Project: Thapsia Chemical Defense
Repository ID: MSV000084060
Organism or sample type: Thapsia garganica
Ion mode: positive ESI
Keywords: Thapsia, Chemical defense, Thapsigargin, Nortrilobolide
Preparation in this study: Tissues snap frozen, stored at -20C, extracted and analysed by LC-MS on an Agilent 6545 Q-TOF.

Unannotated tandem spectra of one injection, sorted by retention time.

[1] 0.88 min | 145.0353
strong (>30%): 104.0078 62.9817
medium (5-30%): 84.9590 71.0486 69.0325 65.9389 60.9862 55.9332 53.0377
weak (<5%): 97.9942 61.0037

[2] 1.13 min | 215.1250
strong (>30%): 215.1249
medium (5-30%): 124.9733 84.9587 43.0164
weak (<5%): 85.0527 84.9840 43.0487 43.0415

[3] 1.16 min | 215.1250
strong (>30%): 215.1257 140.9168 99.0449 96.9604 92.9915 88.0121 83.9288
medium (5-30%): 130.0380 93.9726 84.9595 56.9657 51.9384
weak (<5%): 97.9579

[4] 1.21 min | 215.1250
strong (>30%): 215.1245 132.9526 132.9009 101.9411 97.9621 55.9340
medium (5-30%): 94.9655 55.9599
weak (<5%): 94.9808

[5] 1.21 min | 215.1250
strong (>30%): 110.9565 95.0477 88.9123 87.9556 70.0656 56.9353
medium (5-30%): 55.9321
weak (<5%): 209.0175 95.0993 70.0971 56.9757

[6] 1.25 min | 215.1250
strong (>30%): 215.1245 144.1774 131.9438 129.9343 129.9044 98.9744 84.9579 77.1117
medium (5-30%): 144.1233 129.9770 129.9565 100.9318 97.9580 56.9362

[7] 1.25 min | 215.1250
strong (>30%): 160.4289 56.9414
medium (5-30%): 50.7078

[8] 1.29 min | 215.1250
strong (>30%): 215.1253
medium (5-30%): 121.0286 114.9667 96.9587 94.9644 93.9691 84.9597
weak (<5%): 97.9796 97.9618 70.9414 57.0018

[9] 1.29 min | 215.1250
strong (>30%): 155.0857 84.9578 79.0534 72.9371 71.9370 56.9418 48.9591
medium (5-30%): 130.9760 99.0760 93.0147 55.9331

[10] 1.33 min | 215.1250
strong (>30%): 215.1244 101.9398
medium (5-30%): 140.9141 100.9300 97.9620 85.9450 84.9570
weak (<5%): 101.9789 97.9880

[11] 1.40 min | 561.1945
strong (>30%): 561.1895 365.1232 202.0581 185.0436 117.0552 113.0199 112.0142 68.9952
medium (5-30%): 411.3208 291.0618 269.0517 157.0468 133.0841 129.1006

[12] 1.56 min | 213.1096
strong (>30%): 155.1608 96.9603 84.9589 68.0576 60.0505 43.0171
medium (5-30%): 201.0533 113.9637 107.0844 97.0642 96.9787 68.1006 68.0790 58.9592

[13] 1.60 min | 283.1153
strong (>30%): 276.0787 160.9932 123.0093 98.9755 85.0264 56.9647
medium (5-30%): 276.1188 133.1001 63.0014

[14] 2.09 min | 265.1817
strong (>30%): 150.9482 133.0287 118.9207 79.0534 56.9653 41.0372
medium (5-30%): 233.1149 156.0896 102.1075 101.9556 86.0961
weak (<5%): 118.9727 56.9941 41.0608

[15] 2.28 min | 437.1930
strong (>30%): 437.1939
medium (5-30%): 303.1180 302.1842 136.9309 118.9206 114.9686 107.0847 70.0728 70.0637
weak (<5%): 434.9063 319.1887 278.0405 189.0038 119.0816

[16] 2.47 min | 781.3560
strong (>30%): 437.1935
medium (5-30%): 781.3549 367.1509
weak (<5%): 438.1965

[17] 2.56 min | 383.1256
strong (>30%): 383.1254
medium (5-30%): 339.1343
weak (<5%): 380.9667 355.1063 351.0940 311.1432 301.1700 249.1096 229.1421 171.0774 150.9448 113.0805 113.0583

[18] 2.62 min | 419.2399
strong (>30%): 265.0313 237.0790 143.0876 118.9203 110.9732
medium (5-30%): 361.8928 249.0045 173.0400 150.9442 143.1414 118.9609 115.9016 110.9916
weak (<5%): 143.1662

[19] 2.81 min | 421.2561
strong (>30%): 381.2300 253.1352 184.0618 81.0696 69.0463
medium (5-30%): 106.1246 81.1048 69.0882 69.0683 50.8955

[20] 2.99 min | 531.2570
strong (>30%): 249.0886 179.0831 157.1021 125.0569
medium (5-30%): 431.1574 369.1670 341.1728 281.1510 267.0987 83.0101
weak (<5%): 239.1039

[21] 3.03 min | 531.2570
strong (>30%): 341.1724 249.0884 125.0569
medium (5-30%): 531.2550 369.1691 281.1502 267.0993 179.0827 157.1009 83.0094

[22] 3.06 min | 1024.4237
strong (>30%): 530.2077 529.2043
medium (5-30%): 1024.4240 518.2072 517.2052

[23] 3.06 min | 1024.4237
strong (>30%): 530.2081 529.2046 430.1545 429.1517 385.1256 291.1222 181.0831 83.0483
medium (5-30%): 518.2055 517.2042 417.1532 386.1300 292.1262 55.0545

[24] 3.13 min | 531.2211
strong (>30%): 531.2211 431.1676 387.1404 83.0488
medium (5-30%): 323.1452 291.1219 289.1071 201.1113 173.1170 111.0051 85.0642 57.0695
weak (<5%): 432.1685 55.0529

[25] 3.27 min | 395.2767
strong (>30%): 263.9368 187.0974 43.0541
medium (5-30%): 126.9458 60.0517 46.0228

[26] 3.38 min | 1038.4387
strong (>30%): 532.2235 531.2200 530.2083 529.2050
medium (5-30%): 291.1229
weak (<5%): 195.0982

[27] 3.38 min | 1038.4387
strong (>30%): 532.2234 531.2196 530.2069 529.2038 291.1224 195.0987 193.0828 83.0490
medium (5-30%): 431.1666 430.1547 429.1512 292.1254 196.1019 194.0864

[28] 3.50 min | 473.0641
strong (>30%): 473.0647 427.0590
weak (<5%): 428.0589

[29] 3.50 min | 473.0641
strong (>30%): 279.0208 262.9893 205.0019 130.9831 56.9642
medium (5-30%): 427.0579 280.0203 188.9704 114.9518

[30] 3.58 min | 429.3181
strong (>30%): 429.3174
medium (5-30%): 268.1661 267.3070 261.1292 176.9627 136.9320 133.0644 97.0339 55.0521
weak (<5%): 261.2073 133.0972 112.9921 57.0696 55.0617
